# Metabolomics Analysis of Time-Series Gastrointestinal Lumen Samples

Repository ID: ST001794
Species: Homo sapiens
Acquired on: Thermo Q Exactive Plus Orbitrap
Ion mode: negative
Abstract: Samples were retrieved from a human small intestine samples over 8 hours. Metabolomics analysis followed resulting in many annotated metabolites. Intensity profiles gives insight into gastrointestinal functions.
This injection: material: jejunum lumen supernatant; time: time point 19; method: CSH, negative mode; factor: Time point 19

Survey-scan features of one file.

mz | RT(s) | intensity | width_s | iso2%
212.0206 | 38 | 5.1e5 | 1 | -
313.1796 | 40 | 7.6e5 | 2 | -
431.2184 | 41 | 6.5e5 | 2 | -
395.2421 | 41 | 6.3e5 | 2 | -
212.1331 | 41 | 8.1e5 | 5 | -
279.1622 | 41 | 5.2e5 | 2 | -
309.1728 | 42 | 7.3e5 | 2 | -
212.1288 | 43 | 1.2e6 | 10 | -
311.1672 | 43 | 1.9e7 | 3 | 4
212.0647 | 43 | 2.7e6 | 2 | -
212.0581 | 43 | 6.5e5 | 25 | -
485.1317 | 43 | 5.4e5 | 3 | 36
141.0152 | 44 | 4.0e6 | 3 | -
212.0193 | 44 | 1.0e6 | 2 | -
421.2247 | 45 | 2.8e6 | 1 | -
325.1826 | 45 | 3.4e7 | 2 | 5
293.1779 | 45 | 2.4e6 | 1 | -
339.1981 | 45 | 1.4e6 | 2 | -
212.0168 | 45 | 1.2e6 | 15 | -
154.9456 | 46 | 2.6e6 | 14 | -
141.0151 | 47 | 4.0e6 | 3 | -
212.0201 | 48 | 6.5e5 | 1 | -
202.9441 | 48 | 5.6e5 | 53 | -
154.9456 | 49 | 2.6e6 | 5 | -
141.0152 | 52 | 3.8e6 | 2 | -
325.1827 | 54 | 2.6e6 | 5 | 5
154.9456 | 54 | 2.4e6 | 1 | -
212.0133 | 54 | 5.9e5 | 2 | -
141.0152 | 55 | 3.9e6 | 3 | -
154.9457 | 55 | 2.6e6 | 1 | -
212.0207 | 55 | 5.0e5 | 4 | -
212.1333 | 58 | 7.9e5 | 1 | -
141.0152 | 58 | 4.0e6 | 6 | -
212.1281 | 59 | 1.1e6 | 4 | -
154.9456 | 60 | 2.5e6 | 10 | -
212.0196 | 61 | 7.8e5 | 2 | -
339.1983 | 61 | 8.6e5 | 8 | -
154.9456 | 67 | 2.6e6 | 2 | -
141.0152 | 68 | 4.3e6 | 6 | -
464.2759 | 70 | 5.2e5 | 3 | -
